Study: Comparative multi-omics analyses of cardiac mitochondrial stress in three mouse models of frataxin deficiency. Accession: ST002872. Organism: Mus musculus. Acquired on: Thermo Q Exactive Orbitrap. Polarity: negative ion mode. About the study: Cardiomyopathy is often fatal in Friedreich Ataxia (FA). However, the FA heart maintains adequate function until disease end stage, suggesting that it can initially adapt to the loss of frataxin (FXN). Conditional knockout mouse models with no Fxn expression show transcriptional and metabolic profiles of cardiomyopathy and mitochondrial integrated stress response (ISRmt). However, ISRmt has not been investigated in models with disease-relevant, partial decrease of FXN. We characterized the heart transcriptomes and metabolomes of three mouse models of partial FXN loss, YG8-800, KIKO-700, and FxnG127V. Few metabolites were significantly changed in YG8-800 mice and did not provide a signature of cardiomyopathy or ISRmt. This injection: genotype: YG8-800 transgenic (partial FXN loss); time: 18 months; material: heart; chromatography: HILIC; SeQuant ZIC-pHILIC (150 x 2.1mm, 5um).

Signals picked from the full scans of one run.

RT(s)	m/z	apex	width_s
488	179.056	6.4e5	9
489	89.024	1.5e8	14
489	115.040	3.6e5	15
491	89.022	9.2e5	13
491	89.003	4.4e5	9
493	103.040	5.3e5	6
495	182.049	4.5e5	10
497	165.077	6.6e5	9
498	116.928	3.8e5	32
499	114.056	4.8e5	5
500	116.072	3.2e6	11
503	115.040	3.4e5	252
505	89.024	3.2e7	24
505	254.015	3.3e6	27
505	114.056	1.0e6	9
505	155.002	7.3e5	42
505	112.986	5.4e5	176
505	253.031	3.3e5	33
507	236.005	9.5e5	29
511	175.025	3.3e5	15
512	152.002	3.8e5	16
512	151.061	3.8e5	13
513	146.966	5.9e6	14
513	143.991	4.2e5	21
516	287.161	8.0e5	12
518	128.035	2.3e6	17
519	214.022	6.1e5	11
519	103.040	5.2e5	44
520	201.025	1.3e6	91
523	151.026	6.2e6	11
525	226.996	1.0e6	54
527	75.009	7.8e5	118
528	173.009	5.3e5	19
529	208.986	3.7e5	20
530	220.119	5.5e6	10
530	146.082	2.0e6	10
530	218.140	4.2e5	10
530	137.024	4.0e5	12
530	144.030	3.7e5	10
530	142.998	3.3e5	19
530	206.103	3.0e5	7
533	112.999	3.9e5	438
534	88.004	8.4e5	126
534	146.046	5.7e5	15
534	190.036	3.1e5	15
535	141.017	5.8e6	198
535	222.134	2.2e6	6
535	270.102	5.9e5	242
535	199.072	4.3e5	11
538	180.066	1.5e6	14
542	254.015	6.0e5	21
543	146.966	4.2e5	12
549	189.040	1.3e6	16
551	168.078	1.4e6	10
552	124.991	7.9e6	12
557	173.093	4.0e5	11
561	157.037	2.8e6	13
564	89.024	6.8e6	22
567	217.048	5.9e5	13
568	181.072	8.9e5	12
568	116.928	4.5e5	28
569	194.906	6.8e5	26
571	172.958	6.6e5	48
571	208.934	4.0e5	37
572	181.029	1.1e6	12
579	191.020	5.6e6	15
579	129.019	3.4e6	18
584	252.066	1.3e6	10
584	88.040	1.3e6	5
585	215.033	2.4e6	12
586	212.065	6.3e5	32
586	242.052	5.3e5	14
586	228.051	3.8e5	11
587	88.040	4.1e6	4
587	784.149	6.9e5	11
587	188.021	3.0e5	14
589	139.984	2.0e6	12
590	283.113	2.0e6	24
590	239.115	2.0e6	9
592	88.040	1.7e7	5
592	155.002	1.1e6	74
594	131.065	1.8e6	6
594	130.051	1.0e6	12
594	135.030	7.0e5	12
595	187.097	3.4e6	10
595	316.116	1.4e6	11
595	387.165	6.6e5	11
596	105.019	3.3e6	11
597	88.040	3.3e7	4
598	310.125	1.0e6	19
598	654.340	5.0e5	13
598	206.030	4.5e5	18
600	130.062	6.5e7	11
600	88.040	3.6e7	10
600	89.024	4.9e6	7
600	261.131	4.6e6	11
600	131.065	3.0e6	8
600	392.201	1.3e6	12
600	75.009	6.9e5	22
600	131.059	6.8e5	13
600	785.409	4.0e5	13
600	166.039	3.4e5	18
601	112.052	2.5e6	48
601	125.018	4.4e5	6
601	209.030	3.7e5	35
602	283.030	4.7e5	16
604	367.105	6.2e5	17
606	118.051	1.6e7	11
606	125.018	7.2e5	8
606	228.081	4.9e5	12
607	154.062	2.2e7	11
607	298.114	2.3e6	10
607	188.021	3.0e5	10
608	124.007	2.6e6	4
608	334.125	1.0e6	10
608	307.113	4.7e5	7
609	174.041	3.9e5	12
610	215.033	3.1e6	7
610	179.056	1.1e6	35
610	122.976	4.7e5	59
610	277.059	3.3e5	7
610	113.024	3.2e5	39
612	226.996	4.1e5	12
612	242.052	4.0e5	9
612	126.031	3.2e5	133
612	172.958	3.1e5	9
613	279.077	3.6e5	9
613	170.997	3.3e5	12
613	208.934	3.1e5	7
614	226.039	6.1e5	11
614	304.071	5.7e5	9
615	297.972	7.0e5	7
616	287.052	3.3e5	10
618	245.043	2.4e6	10
619	79.957	7.1e5	4
619	116.072	4.1e5	78
619	294.993	3.6e5	7
620	108.012	9.3e5	10
620	123.970	3.4e5	5
622	124.002	1.8e6	7
624	165.040	1.3e6	16
624	206.010	4.2e5	23
625	124.042	9.2e5	5
625	75.009	7.2e5	18
626	128.035	1.1e6	11
626	292.036	7.6e5	14
626	167.021	7.3e5	14
627	499.051	7.9e6	8
627	79.957	2.9e6	12
627	624.066	2.6e6	8
628	124.007	4.5e8	13
628	249.022	6.5e7	9
628	125.010	1.0e7	12
628	135.030	6.9e6	14
628	125.007	3.4e6	12
628	749.080	1.7e6	8
628	125.004	1.6e6	12
628	874.094	1.0e6	13
628	374.036	7.4e5	8
628	250.020	5.3e5	11
628	999.108	5.1e5	12
628	145.054	3.3e5	14
631	124.000	8.4e5	13
631	119.976	5.1e5	8
631	145.055	5.0e5	6
632	124.045	7.4e5	6
632	123.972	7.3e5	6
633	270.076	1.6e6	11
634	145.062	1.2e8	11
634	146.065	6.7e6	11
634	127.051	3.3e6	9
634	146.059	9.7e5	9
634	163.025	7.4e5	20
634	179.056	6.5e5	8
634	125.035	3.4e5	12
635	128.035	3.4e6	14
635	109.004	2.8e6	92
635	291.131	7.9e5	8
635	403.555	6.3e5	12
637	330.046	6.6e5	30
637	256.050	3.1e5	10
638	382.075	3.0e6	10
638	507.089	1.7e6	7
638	271.004	1.5e6	10
638	292.058	5.1e5	8
639	89.024	3.8e6	6
639	155.002	1.3e6	49
639	88.040	5.3e5	51
640	173.082	1.2e6	10
641	297.972	4.4e5	9
643	110.976	6.0e5	10
643	468.139	4.3e5	11
644	181.966	4.0e5	11
644	307.115	3.3e5	20
646	131.046	5.7e6	13
646	96.970	3.1e6	6
646	113.036	4.8e5	13
648	572.080	8.1e5	14
648	242.034	5.8e5	10
648	294.993	4.5e5	16
